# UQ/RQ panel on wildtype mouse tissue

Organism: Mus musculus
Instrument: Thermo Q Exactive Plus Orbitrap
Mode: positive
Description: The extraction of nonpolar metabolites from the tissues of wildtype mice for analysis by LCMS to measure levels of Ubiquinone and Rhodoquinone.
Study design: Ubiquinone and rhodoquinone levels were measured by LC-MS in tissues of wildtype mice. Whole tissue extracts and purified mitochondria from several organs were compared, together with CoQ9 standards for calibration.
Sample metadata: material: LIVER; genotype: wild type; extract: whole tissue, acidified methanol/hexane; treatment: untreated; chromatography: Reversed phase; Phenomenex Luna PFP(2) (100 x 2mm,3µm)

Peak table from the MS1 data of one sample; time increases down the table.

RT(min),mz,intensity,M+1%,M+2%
4.69,744.553,2.8e4,-,-
4.69,952.716,2.4e4,-,-
4.69,849.609,2.4e4,-,-
4.69,662.448,2.0e4,-,-
4.69,729.424,1.9e4,-,-
4.70,932.678,4.2e4,-,-
4.70,663.153,4.2e4,-,-
4.70,688.430,4.0e4,-,-
4.70,769.550,3.9e4,-,-
4.70,929.676,3.8e4,-,-
4.70,879.640,3.8e4,52,-
4.70,838.590,3.6e4,-,-
4.70,780.546,3.5e4,-,-
4.70,809.389,3.4e4,-,-
4.70,713.439,2.9e4,-,-
4.70,957.705,2.9e4,-,-
4.70,795.691,2.9e4,-,-
4.70,619.432,2.9e4,-,-
4.70,707.492,2.9e4,-,-
4.70,708.770,2.7e4,-,-
4.70,900.686,2.6e4,-,-
4.70,616.467,2.4e4,-,-
4.70,810.558,2.4e4,-,-
4.70,845.625,2.3e4,-,-
4.70,796.544,2.3e4,-,-
4.70,794.560,2.3e4,-,-
4.70,810.370,2.2e4,-,-
4.70,811.351,2.2e4,-,-
4.70,803.592,2.0e4,-,-
4.70,735.528,2.0e4,-,-
4.70,848.640,1.9e4,-,-
4.70,642.371,1.8e4,-,-
4.70,850.383,1.6e4,-,-
4.70,606.582,1.6e4,-,-
4.70,765.386,1.6e4,-,-
4.70,961.715,1.6e4,-,-
4.71,621.435,3.6e4,40,-
4.71,942.724,3.3e4,-,-
4.71,791.543,3.1e4,-,-
4.71,864.643,3.0e4,-,-
4.71,890.655,3.0e4,-,-
4.71,782.567,2.5e4,-,-
4.71,954.737,2.5e4,-,-
4.71,948.709,2.4e4,-,-
4.71,809.579,2.3e4,-,-
4.71,965.716,2.0e4,-,-
4.71,694.491,1.7e4,-,-
4.72,613.612,3.9e4,-,-
4.72,853.604,2.6e4,-,-
4.72,656.501,1.8e4,-,-
4.73,819.585,4.3e4,-,-
4.73,675.511,3.2e4,-,-
4.73,862.757,2.0e4,-,-
4.73,735.654,1.7e4,-,-
4.74,679.468,3.0e4,-,-
4.74,600.559,2.8e4,-,-
4.74,648.475,2.6e4,-,-
4.74,816.658,1.8e4,-,-
4.74,826.688,1.6e4,-,-
4.75,624.605,3.7e4,40,-
4.75,658.606,3.5e4,-,-
4.75,605.522,3.4e4,-,-
4.75,756.639,2.3e4,-,-
4.75,660.504,1.7e4,-,-
4.75,695.581,1.7e4,-,-
4.75,820.723,1.6e4,-,-
4.75,659.602,1.5e4,-,-
4.77,804.265,2.8e4,78,64
4.77,959.741,2.7e4,-,-
4.77,850.740,2.2e4,-,-
4.77,785.665,2.1e4,-,-
4.77,677.467,1.8e4,-,-
4.77,750.672,1.8e4,-,-
4.77,684.587,1.6e4,-,-
4.77,823.596,1.6e4,-,-
4.78,636.999,3.2e4,72,-
4.78,749.679,2.3e4,-,-
4.78,719.538,2.3e4,-,-
4.78,699.601,2.1e4,-,-
4.78,880.753,1.7e4,-,-
4.78,716.640,1.7e4,-,-
4.78,772.605,1.7e4,-,-
4.78,836.744,1.6e4,-,-
4.79,807.566,3.7e4,-,-
4.79,616.584,3.6e4,-,-
4.79,619.524,3.2e4,-,-
4.79,675.500,2.8e4,-,-
4.79,703.542,2.7e4,-,-
4.79,928.734,2.5e4,-,-
4.79,934.268,2.4e4,-,-
4.79,747.566,2.4e4,-,-
4.79,623.495,2.3e4,-,-
4.79,688.523,2.0e4,-,-
4.79,755.562,1.8e4,-,-
4.79,985.763,1.8e4,-,-
4.79,608.503,1.8e4,59,40
4.79,799.676,1.7e4,-,-
4.79,644.004,1.6e4,-,-
4.79,760.590,1.6e4,-,-
4.79,693.460,1.5e4,-,-
4.80,841.699,4.1e4,-,-
4.80,631.576,3.1e4,-,-
4.80,659.516,2.9e4,-,-
4.80,856.663,2.5e4,-,-
4.80,969.732,2.4e4,-,-
4.80,825.574,2.2e4,-,-
4.80,862.778,2.1e4,-,-
4.80,782.578,2.1e4,-,-
4.80,705.516,2.0e4,-,-
4.80,890.780,1.9e4,-,-
4.80,851.616,1.9e4,-,-
4.80,961.738,1.7e4,-,-
4.80,742.638,1.7e4,-,-
4.80,698.604,1.6e4,-,-
4.80,800.588,1.6e4,-,-
4.81,843.711,4.0e4,-,-
4.81,899.721,3.2e4,-,-
4.81,872.769,3.2e4,-,-
4.81,775.576,2.9e4,-,-
4.81,679.478,2.5e4,-,-
4.81,601.533,2.4e4,-,-
4.81,930.682,2.1e4,-,-
4.81,684.571,2.0e4,-,-
4.81,954.739,1.8e4,-,-
4.81,904.672,1.8e4,-,-
4.81,704.528,1.8e4,-,-
4.81,959.708,1.7e4,-,-
4.81,743.622,1.6e4,-,-
4.82,926.711,3.2e4,-,-
4.82,604.512,2.4e4,-,-
4.82,619.423,1.6e4,-,-
4.82,806.724,1.6e4,59,-
4.83,927.710,3.9e4,-,-
4.83,723.517,3.6e4,-,-
4.83,848.751,3.0e4,-,-
4.83,651.555,3.0e4,-,-
4.83,840.697,2.1e4,-,-
4.83,712.493,2.0e4,-,-
4.83,749.541,1.8e4,-,-
4.84,722.505,4.2e4,69,-
4.84,714.498,3.7e4,-,-
4.84,771.568,3.5e4,60,67
4.84,972.766,3.1e4,59,-
4.84,672.624,2.8e4,52,-
4.84,762.519,2.2e4,-,-
4.84,795.586,1.9e4,-,-
4.84,757.561,1.7e4,-,-
4.84,853.736,1.6e4,-,-
4.85,640.630,2.7e4,-,-
4.85,807.575,2.6e4,-,-
4.85,702.533,1.9e4,-,-
4.85,888.763,1.9e4,-,-
4.85,783.564,1.9e4,-,-
4.86,842.690,3.4e4,-,-
4.86,785.561,3.2e4,-,-
4.86,811.570,3.2e4,-,-
4.86,659.523,2.5e4,-,-
4.86,730.670,1.7e4,65,-
4.86,683.426,1.5e4,-,-
4.87,630.464,4.1e4,-,-
4.87,769.560,3.5e4,-,-
4.87,770.577,3.0e4,-,-
4.87,744.564,2.7e4,-,-
4.87,799.567,2.7e4,-,-
4.87,632.648,2.3e4,-,-
4.87,847.621,2.2e4,-,-
4.87,776.576,1.8e4,-,-
4.87,969.740,1.7e4,-,-
4.88,619.434,2.3e4,-,-
4.88,715.505,1.8e4,-,-
4.89,903.642,2.7e4,-,-
4.89,762.694,1.9e4,-,-
4.89,717.564,1.7e4,-,-
4.89,804.714,1.6e4,-,-
4.89,864.767,1.5e4,-,-
4.90,660.497,1.8e4,-,-
4.90,733.540,1.6e4,-,-
4.91,958.753,2.7e4,-,-
4.91,745.558,2.4e4,-,-
4.91,699.503,2.2e4,-,-
4.91,986.786,1.9e4,50,-
4.91,614.484,1.6e4,-,-
4.93,686.636,3.2e4,32,-
4.93,665.568,2.1e4,-,-
4.94,629.479,3.6e4,-,-
4.94,799.579,2.6e4,-,-
4.94,957.732,1.8e4,-,-
4.95,627.458,3.5e4,-,-
4.95,718.659,2.7e4,41,-
4.95,710.513,2.3e4,-,-
4.95,811.562,2.3e4,-,-
4.95,844.705,1.6e4,-,-
4.96,632.646,3.0e4,-,-
4.96,658.511,2.9e4,-,-
4.96,757.580,2.7e4,-,-
4.96,842.693,2.6e4,-,-
4.96,839.656,2.6e4,-,-
4.96,827.598,2.2e4,-,-
4.96,773.568,2.2e4,-,-
4.96,635.454,2.0e4,-,-
4.96,961.715,1.7e4,-,-
4.96,821.609,1.7e4,-,-
4.96,802.596,1.7e4,-,-
4.97,916.704,3.1e4,-,-
4.97,737.538,2.3e4,-,-
4.97,709.383,2.2e4,-,-
4.97,688.530,2.2e4,-,-
4.97,785.570,1.8e4,-,-
4.98,825.679,2.1e4,-,-
4.98,703.415,2.0e4,-,-
4.98,654.647,1.9e4,-,-
4.98,874.774,1.8e4,-,-
4.98,788.517,1.6e4,-,-
4.98,642.505,1.6e4,-,-
4.99,653.643,2.3e4,-,-
4.99,732.549,1.9e4,-,-
4.99,704.520,1.6e4,-,-
4.99,611.351,1.6e4,-,-
4.99,876.782,1.5e4,-,-
5.00,723.504,1.7e4,-,-
5.01,855.640,3.8e4,-,-
5.01,977.728,3.6e4,-,-
5.01,972.768,2.6e4,-,-
5.01,902.717,2.2e4,-,-
5.01,699.497,2.1e4,-,-
5.01,853.614,2.0e4,-,-
5.01,758.580,1.8e4,-,-
5.01,930.689,1.6e4,-,-
5.01,647.561,1.6e4,-,-
5.01,834.745,1.5e4,-,-
5.02,621.543,4.0e4,-,-
5.02,813.587,3.4e4,-,-
5.02,903.638,2.9e4,-,-
5.02,642.604,2.3e4,51,-
5.02,772.625,2.3e4,-,-
5.02,766.658,2.3e4,-,-
5.02,619.429,1.9e4,-,-
5.02,854.704,1.7e4,-,-
5.02,763.511,1.6e4,-,-
5.03,769.546,3.4e4,-,-
5.03,674.631,3.0e4,46,-
5.03,792.680,2.8e4,-,-
5.03,764.520,2.7e4,-,-
5.03,770.559,2.5e4,-,-
5.03,730.558,2.1e4,-,-
5.03,782.570,2.1e4,-,-
5.03,748.548,1.6e4,-,-
5.04,813.599,4.3e4,-,-
5.04,750.544,4.1e4,-,-
5.04,787.584,4.1e4,-,-
5.04,924.763,3.7e4,-,-
5.04,726.452,3.6e4,-,-
5.04,744.544,3.1e4,-,-
5.04,901.685,3.0e4,-,-
5.04,842.702,2.9e4,-,-
5.04,727.453,2.9e4,-,-
5.04,703.401,2.5e4,-,-
5.04,965.718,2.2e4,-,-
5.04,781.570,2.1e4,-,-
5.04,614.811,1.8e4,-,-
5.04,862.757,1.7e4,-,-
5.04,626.592,1.6e4,-,-
5.04,755.563,1.5e4,-,-
5.05,833.607,2.6e4,-,-
5.05,644.493,2.6e4,-,-
5.05,837.608,2.1e4,-,-
5.05,819.592,2.0e4,-,-
5.05,774.591,1.8e4,-,-
5.05,967.713,1.6e4,-,-
5.06,688.522,2.0e4,-,-
5.06,762.521,1.7e4,-,-
5.06,732.676,1.6e4,-,-
5.07,645.445,4.0e4,-,-
5.07,621.433,3.6e4,-,-
5.07,890.654,3.0e4,-,-
5.07,888.746,3.0e4,-,-
5.07,659.529,2.8e4,-,-
5.07,729.421,2.7e4,-,-
5.07,649.456,2.7e4,47,-
5.07,954.739,2.7e4,-,-
5.07,757.566,2.6e4,-,-
5.07,677.482,2.5e4,-,-
5.07,959.712,2.5e4,-,-
5.07,864.647,2.3e4,-,-
5.07,904.669,2.2e4,-,-
5.07,810.549,2.1e4,-,-
5.07,605.414,2.1e4,-,-
5.07,851.600,1.7e4,-,-
5.08,796.656,4.0e4,-,-
5.08,639.665,3.6e4,-,-
5.08,675.500,2.6e4,-,-
5.08,713.434,2.4e4,-,-
5.08,683.430,2.2e4,-,-
5.08,827.612,2.1e4,-,-
5.08,664.665,2.0e4,-,-
5.08,702.534,1.9e4,-,-
5.08,761.577,1.7e4,-,-
5.08,991.742,1.7e4,-,-
5.08,605.406,1.6e4,-,-
5.09,715.506,3.5e4,-,-
5.09,724.535,2.7e4,-,-
5.09,716.533,2.6e4,-,-
5.09,756.548,2.3e4,-,-
5.09,860.684,2.3e4,-,-
5.09,672.517,2.3e4,-,-
5.09,677.475,2.2e4,-,-
5.10,820.726,2.9e4,-,-
5.10,619.438,2.7e4,-,-
5.10,723.503,2.1e4,-,-
5.10,727.464,2.1e4,-,-
5.10,672.622,1.9e4,-,-
5.10,789.603,1.5e4,-,-
5.11,949.681,4.1e4,-,-
5.11,631.489,4.0e4,-,-
5.11,855.631,3.5e4,-,-
5.11,801.600,3.3e4,45,-
5.11,944.721,3.3e4,-,-
5.11,903.649,3.2e4,-,-
5.11,953.726,3.2e4,-,-
5.11,628.497,3.1e4,-,-
5.11,649.470,3.0e4,-,-
5.11,843.716,2.9e4,-,-
5.11,856.654,2.7e4,-,-
5.11,799.567,2.6e4,-,-
5.11,775.586,2.4e4,-,-
5.11,877.739,2.4e4,-,-
5.11,717.511,2.4e4,-,-
5.11,648.476,2.2e4,-,-
5.11,653.474,2.1e4,42,-
5.11,731.567,2.1e4,-,-
5.11,791.556,2.0e4,-,-
5.11,726.567,2.0e4,-,-
5.11,810.565,1.9e4,-,-
5.11,726.453,1.9e4,-,-
5.11,729.545,1.9e4,-,-
5.11,643.440,1.9e4,-,-
5.11,693.470,1.9e4,-,-
5.11,737.527,1.8e4,-,-
5.11,968.744,1.8e4,-,-
5.11,838.618,1.7e4,-,-
5.11,753.520,1.6e4,-,-
5.11,655.385,1.6e4,-,-
5.12,792.686,3.5e4,-,-
5.12,872.760,3.3e4,-,-
5.12,788.623,2.1e4,-,-
5.12,829.620,2.0e4,-,-
5.12,847.637,1.8e4,-,-
5.12,786.591,1.7e4,-,-
5.12,864.656,1.7e4,-,-
5.15,987.678,3.5e4,75,-
5.15,890.664,2.9e4,-,-
5.15,961.704,2.5e4,74,-
5.15,809.580,1.9e4,-,-
5.15,635.451,1.9e4,-,-
5.15,733.548,1.7e4,-,-
5.15,635.558,1.7e4,-,-
5.16,630.483,1.6e4,-,-
5.17,765.522,2.7e4,-,-
5.17,633.499,2.0e4,-,-
5.17,853.730,1.6e4,-,-
5.18,631.479,3.6e4,-,-
5.18,668.639,1.9e4,-,-
5.18,762.501,1.7e4,-,-
5.18,751.526,1.6e4,-,-
5.18,827.604,1.6e4,-,-
5.19,888.778,2.9e4,-,-
5.19,997.729,1.8e4,58,-
5.20,863.645,3.5e4,-,-
5.20,903.638,3.0e4,-,-
5.20,953.713,2.8e4,-,-
5.20,801.588,2.7e4,65,-
5.20,811.564,2.7e4,-,-
5.20,601.529,2.7e4,-,-
5.20,729.407,2.6e4,-,-
5.20,825.574,2.5e4,-,-
5.20,957.710,2.3e4,54,76
5.20,687.441,2.2e4,-,-
5.20,970.743,2.2e4,-,-
5.20,626.396,2.1e4,-,-
5.20,861.622,1.9e4,-,-
5.20,746.553,1.7e4,-,-
5.20,900.688,1.7e4,-,-
5.20,854.601,1.6e4,-,-
5.21,928.718,2.8e4,-,-
5.21,649.460,2.1e4,-,-
5.21,781.562,2.1e4,-,-
5.21,770.571,2.1e4,-,-
5.21,862.776,2.0e4,-,-
5.21,632.485,1.8e4,-,-
5.21,773.574,1.7e4,-,-
5.21,930.709,1.7e4,-,-
5.21,847.621,1.5e4,-,-
5.22,703.402,2.2e4,32,-
5.22,797.565,2.0e4,-,-
5.23,970.760,1.9e4,-,-
5.24,600.470,2.5e4,-,-
5.24,659.513,1.9e4,-,-
5.25,770.566,2.6e4,-,-
5.26,644.614,2.3e4,-,-
5.26,771.570,2.2e4,-,-
